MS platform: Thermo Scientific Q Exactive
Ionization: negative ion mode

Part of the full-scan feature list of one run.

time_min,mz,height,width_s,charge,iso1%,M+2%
11.83,138.019,3.5e5,14,-,-,-
11.83,115.076,3.4e5,2,-,-,-
11.83,101.061,3.3e5,2,-,-,-
11.83,119.947,1.6e5,13,-,-,-
11.84,116.112,4.1e5,6,-,-,-
11.85,116.031,3.9e5,1,-,-,-
11.85,227.067,2.7e5,18,-,-,-
11.85,173.056,2.6e5,9,-,-,-
11.85,89.024,7.0e5,17,-,-,-
11.86,167.021,1.7e5,10,-,-,-
11.86,182.971,1.5e5,19,-,-,-
11.87,122.976,6.2e5,21,-,-,-
11.87,134.047,3.9e5,3,-,-,-
11.87,91.031,3.6e5,6,-,-,-
11.87,116.113,1.4e5,3,-,-,-
11.87,72.993,2.7e5,3,-,-,-
11.87,518.101,1.2e5,7,-,-,-
11.87,247.950,1.2e5,4,-,-,-
11.87,244.977,1.2e5,4,-,-,-
11.88,366.150,2.3e5,31,-,-,-
11.89,92.007,1.5e5,7,-,-,-
11.90,91.031,4.9e5,2,-,-,-
11.90,134.047,3.8e5,3,-,-,-
11.90,171.066,1.6e5,26,-,-,-
11.90,306.040,5.2e5,6,-,-,-
11.91,135.971,3.1e5,32,-,-,-
11.91,74.999,3.0e5,7,-,-,-
11.91,244.972,1.4e5,2,-,-,-
11.91,247.943,1.2e5,5,-,-,-
11.93,127.076,7.4e5,33,-,-,-
11.93,184.994,5.3e5,2,-,-,-
11.93,83.025,4.8e5,5,-,-,-
11.93,220.946,3.3e5,3,-,-,-
11.93,200.020,1.6e5,11,-,-,-
11.93,245.217,1.5e5,4,-,-,-
11.93,248.194,1.4e5,7,-,-,-
11.93,74.003,1.3e5,3,-,-,-
11.93,222.941,1.1e5,4,-,-,-
11.94,92.006,2.3e5,5,-,-,-
11.94,185.155,6.4e5,4,-,-,-
11.94,74.999,4.1e5,3,-,-,-
11.94,101.061,3.8e5,7,-,-,-
11.95,135.030,3.2e5,9,-,-,-
11.95,92.062,2.4e5,4,-,-,-
11.95,74.044,1.3e5,8,-,-,-
11.95,223.155,1.3e5,3,-,-,-
11.95,104.034,3.1e5,7,-,-,-
11.95,116.112,2.0e5,4,-,-,-
11.96,106.041,1.0e5,2,-,-,-
11.97,74.999,4.5e5,2,-,-,-
11.97,122.045,4.2e5,8,-,-,-
11.97,102.056,2.2e5,22,-,-,-
11.97,89.024,7.8e5,4,-,-,-
11.97,135.030,2.4e5,2,-,-,-
11.97,153.059,1.2e5,4,-,-,-
11.98,73.029,4.9e5,21,-,-,-
11.98,73.020,3.7e5,8,-,-,-
11.98,87.027,2.7e5,6,-,-,-
11.98,247.947,1.7e5,21,-,-,-
11.98,222.944,1.6e5,12,-,-,-
11.98,129.019,1.5e5,50,-,-,-
11.99,131.044,4.8e5,8,-,-,-
11.99,92.063,2.9e5,4,-,-,-
11.99,74.044,1.6e5,4,-,-,-
11.99,248.198,1.7e5,11,-,-,-
12.01,74.999,4.8e5,2,-,-,-
12.01,87.009,1.8e5,103,-,-,-
12.02,89.024,7.6e5,3,-,-,-
12.02,184.993,6.8e5,2,-,-,-
12.02,158.082,1.4e5,141,-,-,-
12.02,116.031,1.1e5,6,-,-,-
12.02,185.155,7.8e5,3,-,-,-
12.02,221.155,4.0e5,3,-,-,-
12.02,92.006,3.0e5,4,-,-,-
12.02,124.991,1.7e5,26,-,-,-
12.03,105.989,5.5e5,5,-,-,-
12.03,221.161,3.9e5,4,-,-,-
12.03,248.200,1.5e5,4,-,-,-
12.03,156.027,1.4e5,21,-,-,-
12.03,153.059,1.3e5,4,-,-,-
12.04,73.029,4.5e5,2,-,-,-
12.04,76.039,2.1e5,8,-,-,-
12.04,73.020,4.7e5,6,-,-,-
12.05,314.119,1.4e5,37,-,-,-
12.05,89.024,7.6e5,2,-,-,-
12.05,105.989,5.9e5,13,-,-,-
12.06,134.047,3.8e5,7,-,-,-
12.06,76.039,2.3e5,1,-,-,-
12.06,110.045,1.1e5,24,-,-,-
12.07,128.071,2.8e5,27,-,-,-
12.07,219.046,2.1e5,35,-,-,-
12.07,247.944,1.5e5,10,-,-,-
12.08,74.999,5.4e5,4,-,-,-
12.08,131.044,5.7e5,8,-,-,-
12.08,77.015,1.1e5,3,-,-,-
12.09,134.047,4.0e5,4,-,-,-
12.09,333.043,1.3e5,6,-,-,-
12.09,133.014,1.2e5,41,-,-,-
12.09,221.158,5.1e5,18,-,-,-
12.09,73.029,4.7e5,4,-,-,-
12.09,225.054,2.6e5,24,-,-,-
12.09,518.101,1.1e5,8,-,-,-
12.10,327.100,4.9e5,37,-,-,-
12.10,76.039,2.1e5,3,-,-,-
12.11,565.228,2.1e5,35,-,-,-
12.11,217.029,1.6e5,33,-,-,-
12.11,350.109,7.7e5,15,1,18,-
12.12,148.051,5.8e5,12,-,-,-
12.12,115.040,4.7e5,4,-,-,-
12.12,247.032,1.5e5,6,-,-,-
12.12,259.076,1.2e5,29,-,-,-
12.12,143.107,3.6e5,5,-,-,-
12.12,138.019,3.3e5,5,-,-,-
12.12,153.059,1.7e5,6,-,-,-
12.12,287.090,1.2e5,27,-,-,-
12.13,223.056,6.3e5,11,-,-,-
12.13,73.020,4.8e5,2,-,-,-
12.13,307.040,2.8e5,18,-,-,-
12.13,327.046,1.9e5,10,-,-,-
12.13,307.049,1.1e5,15,-,-,-
12.13,116.035,1.1e5,37,-,-,-
12.13,152.995,1.0e5,8,-,-,-
12.14,146.966,2.4e5,1,-,-,-
12.14,187.097,1.2e5,9,-,-,-
12.14,241.012,7.2e5,7,-,-,-
12.14,267.079,2.5e5,41,-,-,-
12.15,245.224,1.4e5,2,-,-,-
12.15,431.126,1.2e5,7,-,-,-
12.15,73.020,4.5e5,3,-,-,-
12.15,115.040,4.3e5,4,-,-,-
12.15,245.221,3.2e5,12,-,-,-
12.15,244.978,2.1e5,2,-,-,-
12.15,223.157,1.7e5,12,-,-,-
12.16,74.999,6.0e5,5,-,-,-
12.16,134.047,4.2e5,10,-,-,-
12.16,87.027,3.3e5,11,-,-,-
12.16,117.033,1.5e5,28,-,-,-
12.16,327.088,1.4e5,33,-,-,-
12.16,123.091,1.4e5,16,-,-,-
12.16,316.171,1.2e5,27,-,-,-
12.17,131.044,5.7e5,1,-,-,-
12.17,431.180,1.7e5,20,-,-,-
12.17,373.164,1.5e5,26,-,-,-
12.17,77.015,1.5e5,13,-,-,-
12.17,304.061,1.5e5,9,-,-,-
12.17,253.086,1.3e5,8,-,-,-
12.18,365.139,1.3e5,19,-,-,-
12.18,307.093,1.2e5,5,-,-,-
12.18,370.156,8.6e5,27,-,-,-
12.18,119.976,7.8e5,3,-,-,-
12.18,215.033,4.4e5,38,-,-,-
12.18,239.077,3.3e5,31,-,-,-
12.18,135.030,3.0e5,24,-,-,-
12.18,119.035,2.2e5,15,-,-,-
12.18,135.045,2.2e5,88,-,-,-
12.18,131.035,2.0e5,33,-,-,-
12.18,243.090,1.6e5,27,-,-,-
12.19,146.966,3.3e5,3,-,-,-
12.19,74.003,2.2e5,13,-,-,-
12.19,218.042,1.7e5,33,-,-,-
12.19,242.087,1.2e5,20,-,-,-
12.20,220.948,5.3e5,25,-,-,-
12.20,92.006,3.9e5,11,-,-,-
12.20,103.022,2.3e5,29,-,-,-
12.20,118.000,1.6e5,11,-,-,-
12.20,148.044,1.4e5,11,-,-,-
12.20,220.945,4.0e5,4,-,-,-
12.20,76.039,3.0e5,4,-,-,-
12.20,249.068,1.0e5,30,-,-,-
12.21,100.030,8.9e5,31,-,-,-
12.21,143.023,3.0e5,40,-,-,-
12.21,120.057,1.8e5,31,-,-,-
12.21,153.059,1.5e5,6,-,-,-
12.21,309.132,1.1e5,21,-,-,-
12.22,119.976,6.4e5,3,-,-,-
12.22,161.045,1.3e5,29,-,-,-
12.22,205.051,1.0e5,36,-,-,-
12.22,223.056,5.8e5,3,-,-,-
12.22,148.051,5.8e5,6,-,-,-
12.22,83.025,3.9e5,11,-,-,-
12.22,242.052,1.9e5,44,-,-,-
12.22,222.058,1.3e5,30,-,-,-
12.23,76.039,2.8e5,3,-,-,-
12.23,247.946,1.9e5,20,-,-,-
12.23,243.081,1.2e5,26,-,-,-
12.23,179.056,8.6e5,32,-,-,-
12.23,117.038,8.0e5,33,-,-,-
12.23,74.999,6.8e5,10,-,-,-
12.23,122.045,6.4e5,18,-,-,-
12.23,165.019,5.2e5,11,1,10,-
12.23,186.080,1.8e5,27,-,-,-
12.23,247.949,1.6e5,3,-,-,-
12.23,166.998,1.1e5,3,-,-,-
12.24,182.066,3.1e5,30,-,-,-
12.24,223.154,1.6e5,17,-,-,-
12.24,167.133,1.1e5,5,-,-,-
12.24,369.153,1.1e5,17,-,-,-
12.24,160.842,1.0e5,20,-,-,-
12.24,121.032,1.0e5,32,-,-,-
12.24,231.081,5.5e5,30,-,-,-
